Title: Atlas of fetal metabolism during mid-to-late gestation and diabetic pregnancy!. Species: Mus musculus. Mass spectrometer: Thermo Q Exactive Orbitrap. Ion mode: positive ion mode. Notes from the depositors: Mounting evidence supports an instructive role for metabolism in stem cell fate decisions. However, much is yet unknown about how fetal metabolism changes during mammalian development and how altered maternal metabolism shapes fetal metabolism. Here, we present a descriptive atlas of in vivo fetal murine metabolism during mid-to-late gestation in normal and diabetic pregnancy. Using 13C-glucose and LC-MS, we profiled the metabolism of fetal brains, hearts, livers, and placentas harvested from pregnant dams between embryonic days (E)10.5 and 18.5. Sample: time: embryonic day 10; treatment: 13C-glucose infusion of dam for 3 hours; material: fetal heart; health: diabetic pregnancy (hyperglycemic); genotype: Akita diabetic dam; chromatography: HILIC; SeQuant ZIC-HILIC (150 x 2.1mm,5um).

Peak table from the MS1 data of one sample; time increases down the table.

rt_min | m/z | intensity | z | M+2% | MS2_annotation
5.93 | 116.0712 | 1.5e8 | 1 | 1 |
5.93 | 70.0661 | 8.6e5 | 1 | - |
5.98 | 231.1345 | 2.7e6 | 1 | 2 | C10H19N2O4+
5.98 | 170.0929 | 2.0e6 | 1 | - | C7H12N3O2+
5.98 | 116.0846 | 1.6e6 | 1 | - |
5.98 | 116.1048 | 9.2e5 | 1 | - |
5.98 | 116.0558 | 7.0e5 | 1 | - |
5.98 | 116.0659 | 5.2e5 | - | - |
6.04 | 116.0679 | 2.1e6 | - | - |
6.04 | 122.0816 | 2.0e6 | - | - |
6.04 | 116.0670 | 1.3e6 | - | - |
6.04 | 116.0375 | 9.7e5 | - | - |
6.04 | 116.0883 | 4.3e5 | 1 | - |
6.04 | 138.0529 | 4.2e5 | - | - |
6.04 | 116.0628 | 3.6e5 | - | - |
6.09 | 117.0745 | 9.3e6 | - | - |
6.15 | 116.1040 | 5.6e5 | - | - |
6.20 | 122.0817 | 7.3e6 | 1 | - |
6.20 | 116.0772 | 4.2e5 | - | - |
6.25 | 182.0818 | 3.6e6 | 1 | - | Tyrosine, C9H11NO3 [M+H]+
6.25 | 333.1696 | 8.1e5 | 1 | 5 |
6.25 | 162.1671 | 7.2e5 | 1 | - |
6.25 | 133.0612 | 4.7e5 | - | - |
6.25 | 162.1042 | 3.8e5 | - | - |
6.25 | 116.0757 | 3.1e5 | - | - |
6.31 | 162.1129 | 1.5e8 | 1 | 1 | C7H16NO3+
6.31 | 160.1339 | 2.0e7 | 1 | 5 |
6.31 | 163.1102 | 5.5e5 | - | - |
6.37 | 146.1180 | 3.5e6 | 1 | - | C7H16NO2+
6.37 | 162.0902 | 1.0e6 | 1 | - |
6.37 | 162.0586 | 7.3e5 | 1 | - |
6.37 | 162.0991 | 3.5e5 | - | - |
6.42 | 166.0536 | 1.1e6 | 1 | 4 |
6.42 | 234.0776 | 6.2e5 | 1 | - |
6.42 | 162.1693 | 3.0e5 | - | - |
6.42 | 162.0934 | 3.0e5 | - | - |
6.48 | 175.1083 | 2.9e6 | 1 | - |
6.48 | 260.0747 | 5.3e5 | 1 | - |
6.48 | 220.0822 | 4.1e5 | 1 | - | C8H14NO6+
6.59 | 104.0714 | 2.0e6 | 1 | - |
